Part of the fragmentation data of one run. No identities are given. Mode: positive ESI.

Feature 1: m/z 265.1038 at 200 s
{"data": [[82.0558,58],[113.0598,48],[129.0653,52],[136.0935,52],[149.0686,42],[151.0880,40],[153.1027,56],[169.0630,42],[177.0645,36],[177.1215,52],[178.9634,56],[180.0648,40],[183.0651,32],[187.0242,36],[191.0006,123],[205.1721,40],[207.0296,66],[208.1082,44],[216.9672,50],[223.1789,46],[224.1594,44],[225.0347,70],[226.0446,44],[239.0764,40],[247.1058,58],[247.1813,64],[249.1154,48],[265.1022,1000]]}

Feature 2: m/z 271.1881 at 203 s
{"data": [[83.0523,22],[85.0614,13],[88.0692,11],[95.0798,21],[96.0888,13],[109.0979,11],[123.0346,17],[128.9848,14],[135.0836,20],[139.0785,12],[151.1520,20],[155.1046,13],[156.0735,13],[174.0296,15],[184.1096,15],[188.1281,13],[195.1380,109],[196.1428,22],[211.1418,16],[212.1069,12],[225.1126,20],[230.1204,13],[251.1915,13],[255.1585,106],[258.1324,12],[263.1199,19],[269.1407,12],[271.1884,1000]]}

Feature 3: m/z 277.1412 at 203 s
{"data": [[88.0780,55],[116.0682,42],[120.0799,99],[121.0996,49],[133.0933,34],[134.0991,39],[136.0833,36],[140.0322,52],[141.0844,43],[159.0401,43],[166.0934,65],[177.0873,36],[185.1553,47],[201.1049,40],[209.0778,45],[209.1490,42],[212.0802,45],[213.0720,42],[221.0150,43],[231.1505,56],[231.1738,49],[237.1163,43],[257.1648,42],[258.0897,37],[275.1442,39],[275.2401,36],[275.2769,592],[277.1435,1000]]}

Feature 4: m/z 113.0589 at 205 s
{"data": [[89.0021,217],[90.9472,210],[96.0785,167],[113.0571,1000]]}

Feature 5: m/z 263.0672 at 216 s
{"data": [[86.0957,72],[86.9734,92],[133.0583,63],[145.1021,52],[158.0797,72],[161.0923,55],[163.0892,55],[165.1241,66],[167.0558,81],[169.0784,84],[176.0382,46],[183.0645,72],[189.1525,40],[208.1183,49],[216.0627,49],[218.0758,69],[219.0546,66],[230.1151,40],[244.1648,63],[257.1074,61],[263.0688,1000]]}

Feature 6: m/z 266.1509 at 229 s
{"data": [[107.0519,105],[113.0738,113],[118.0455,79],[124.0266,138],[124.1230,84],[142.0383,134],[149.1044,84],[158.0905,88],[182.9913,88],[190.1728,146],[192.1042,180],[201.0457,84],[209.0867,79],[211.1262,88],[213.1319,75],[214.0844,75],[218.1366,121],[220.1905,109],[225.0257,142],[225.1443,544],[226.1530,96],[226.1897,151],[236.1329,96],[247.0835,109],[249.1711,84],[250.1305,84],[251.0937,105],[266.1526,1000]]}

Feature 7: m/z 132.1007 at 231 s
{"data": [[85.0271,105],[86.0386,101],[86.0951,1000],[127.0021,89],[132.1015,287]]}

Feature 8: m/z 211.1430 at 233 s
{"data": [[84.9591,40],[86.0934,291],[87.1004,68],[98.0583,58],[99.0605,68],[109.0995,98],[114.0912,76],[125.1285,60],[128.9863,82],[131.0471,44],[138.1261,44],[142.0421,58],[143.9946,54],[147.0325,50],[149.1185,40],[151.0442,54],[151.1493,40],[157.0001,44],[162.0072,42],[168.0751,46],[169.0873,44],[177.0337,42],[178.0408,68],[178.1126,56],[183.1481,147],[185.1639,56],[196.0054,76],[211.1450,1000]]}

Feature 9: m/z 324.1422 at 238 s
{"data": [[81.0400,31],[81.0704,81],[84.0463,37],[123.1153,387],[142.0235,68],[154.9837,36],[155.0307,1000],[156.0315,41],[159.1117,33],[161.1044,34],[183.0735,31],[185.1688,43],[227.0955,33],[255.1592,116],[256.1613,31],[277.1412,986],[278.1446,300],[279.1223,142],[308.1561,41],[324.1443,702]]}

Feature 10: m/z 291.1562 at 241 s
{"data": [[86.0539,73],[86.0953,59],[87.0959,71],[109.1055,96],[110.0708,66],[111.0699,53],[123.1163,53],[129.1143,64],[140.1319,75],[146.0258,57],[149.0855,62],[159.1100,62],[160.9804,62],[163.9925,84],[171.0838,71],[174.0954,64],[202.1079,126],[221.0678,55],[223.1588,84],[224.1525,57],[233.0622,55],[251.1480,68],[255.1424,57],[267.1010,64],[268.0352,55],[275.2113,116],[279.0852,57],[291.1577,1000]]}

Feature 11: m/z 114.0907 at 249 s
{"data": [[74.9363,40],[79.0476,55],[85.0621,40],[89.9571,64],[103.0105,55],[108.9532,57],[110.0701,57],[114.0911,1000]]}

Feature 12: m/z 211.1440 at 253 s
{"data": [[86.0947,138],[93.0727,79],[98.0620,74],[114.0882,67],[115.0918,34],[120.0142,76],[126.0937,54],[132.9659,74],[138.0548,32],[144.9916,79],[145.0043,79],[149.0577,74],[154.1072,44],[164.1087,34],[166.1269,52],[179.0547,101],[181.1246,49],[194.0817,42],[195.1502,44],[211.1455,1000]]}

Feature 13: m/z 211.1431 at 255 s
{"data": [[84.9584,28],[86.0984,123],[98.0571,65],[99.0435,45],[112.9658,73],[115.0848,95],[124.0813,70],[125.9855,53],[129.0999,80],[138.0424,50],[138.1217,148],[154.0743,95],[169.1228,55],[178.1067,70],[180.0955,75],[183.1498,60],[184.1504,43],[188.9684,40],[193.1581,48],[195.0641,43],[199.0706,80],[211.1409,1000]]}

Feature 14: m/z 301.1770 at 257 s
{"data": [[84.0412,59],[96.9978,59],[105.0714,97],[113.0599,94],[123.1195,177],[133.0612,74],[143.1156,71],[155.0768,47],[156.1322,59],[159.0877,62],[165.0202,62],[170.0057,62],[175.1165,65],[185.0438,68],[190.0775,71],[194.0538,53],[197.1283,53],[217.0519,47],[220.0661,68],[224.0670,80],[249.0691,103],[253.0983,80],[261.1169,80],[282.2813,65],[284.1964,56],[297.0899,100],[299.2208,115],[301.1767,1000]]}

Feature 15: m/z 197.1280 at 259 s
{"data": [[84.0787,114],[100.0731,62],[111.0311,40],[113.0711,74],[115.1106,94],[115.9600,45],[124.1035,99],[126.0579,60],[128.9937,54],[133.9767,88],[135.0941,71],[136.0744,71],[136.9191,51],[141.1409,82],[149.1044,62],[151.1215,62],[151.9907,85],[154.0762,80],[155.0856,57],[170.1273,68],[175.9606,74],[180.1020,91],[193.0046,97],[197.1296,1000]]}

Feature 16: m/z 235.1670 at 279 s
{"data": [[91.0494,25],[99.9853,21],[114.0516,17],[122.0389,15],[125.0563,28],[139.1453,29],[144.9659,29],[149.0739,30],[151.0056,29],[162.1097,36],[170.9539,34],[179.1052,153],[181.0979,19],[191.0583,25],[193.0368,57],[197.1290,17],[200.9804,23],[202.0418,29],[204.1442,30],[213.9848,20],[217.0333,20],[221.0888,30],[231.0946,22],[235.1703,1000]]}

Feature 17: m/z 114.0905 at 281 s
{"data": [[74.9337,38],[79.0535,93],[90.9462,134],[100.9422,83],[114.0888,1000]]}

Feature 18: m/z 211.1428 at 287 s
{"data": [[79.0513,45],[84.9589,109],[86.0958,162],[98.0569,147],[120.0648,79],[127.0743,49],[139.1287,76],[140.1320,91],[148.1132,45],[153.0198,98],[155.0268,121],[165.1358,76],[166.1200,53],[187.0413,49],[189.1111,125],[200.9814,91],[211.1451,1000]]}

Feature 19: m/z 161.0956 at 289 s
{"data": [[76.9282,55],[105.0713,50],[121.0699,101],[128.0623,68],[131.0504,58],[133.0999,88],[147.0748,40],[150.9612,83],[161.0979,1000]]}

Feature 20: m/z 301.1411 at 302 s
{"data": [[86.0949,81],[86.9746,148],[96.9213,166],[111.1176,81],[121.1016,103],[138.1254,90],[138.9902,130],[161.1435,144],[166.0586,139],[183.1559,157],[189.1249,148],[201.1190,148],[204.9337,103],[207.1659,112],[219.2083,103],[221.0998,108],[223.1587,103],[227.0903,126],[245.0705,130],[254.1339,90],[256.0494,126],[259.8986,81],[262.0242,90],[269.1283,90],[278.1520,103],[279.0469,90],[299.1210,90],[301.1410,1000]]}

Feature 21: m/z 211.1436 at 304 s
{"data": [[86.1017,100],[96.0704,57],[98.0604,63],[99.0622,54],[114.0932,95],[129.9761,75],[137.0685,52],[138.1245,72],[143.9995,46],[154.0749,57],[168.1368,75],[169.0651,72],[177.0191,92],[183.1456,146],[188.1259,63],[193.1488,86],[195.1025,63],[211.1449,1000]]}

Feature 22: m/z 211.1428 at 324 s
{"data": [[86.0946,114],[93.0419,67],[95.0712,47],[98.0601,72],[110.0687,106],[136.0093,84],[140.0545,67],[143.9882,78],[151.0811,47],[153.0558,45],[168.9946,70],[169.0987,67],[173.0837,75],[176.1258,64],[183.1542,84],[211.1410,1000]]}

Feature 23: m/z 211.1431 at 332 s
{"data": [[85.0349,59],[86.0819,72],[86.0972,169],[97.9985,112],[98.0593,216],[112.0234,66],[115.0065,62],[134.0873,91],[149.1054,94],[153.0637,72],[154.0760,81],[181.1302,81],[183.1499,50],[185.1712,119],[187.1190,62],[195.1272,106],[211.1451,1000]]}

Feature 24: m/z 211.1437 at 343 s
{"data": [[86.0964,258],[97.0307,118],[97.0988,63],[98.0592,129],[127.0876,122],[144.9612,78],[154.0795,136],[166.1148,59],[183.1535,214],[188.9702,111],[211.1402,1000]]}

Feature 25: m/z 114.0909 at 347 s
{"data": [[86.9930,148],[103.9472,127],[114.0896,1000]]}

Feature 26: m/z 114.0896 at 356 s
{"data": [[74.9342,94],[82.0009,117],[90.9441,147],[100.9427,80],[114.0893,1000]]}

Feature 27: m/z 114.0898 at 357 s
{"data": [[90.9985,107],[91.9482,62],[102.9442,104],[105.0448,49],[114.0902,1000]]}

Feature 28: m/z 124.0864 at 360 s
{"data": [[104.0072,47],[124.0860,1000]]}

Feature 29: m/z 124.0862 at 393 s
{"data": [[102.9520,45],[124.0871,1000]]}

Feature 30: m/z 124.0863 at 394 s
{"data": [[107.0599,51],[124.0858,1000]]}

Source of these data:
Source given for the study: Homo sapiens
MS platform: maXis
Sample: medium: reinforced clostridial medium; material: culture supernatant; strain: Streptococcus sp. ACS2; extract: SPE, 100% methanol elution; method: C18 reverse phase, positive ESI, maXis Impact HD; setting: aerobic
Dataset: HMP cultures full set
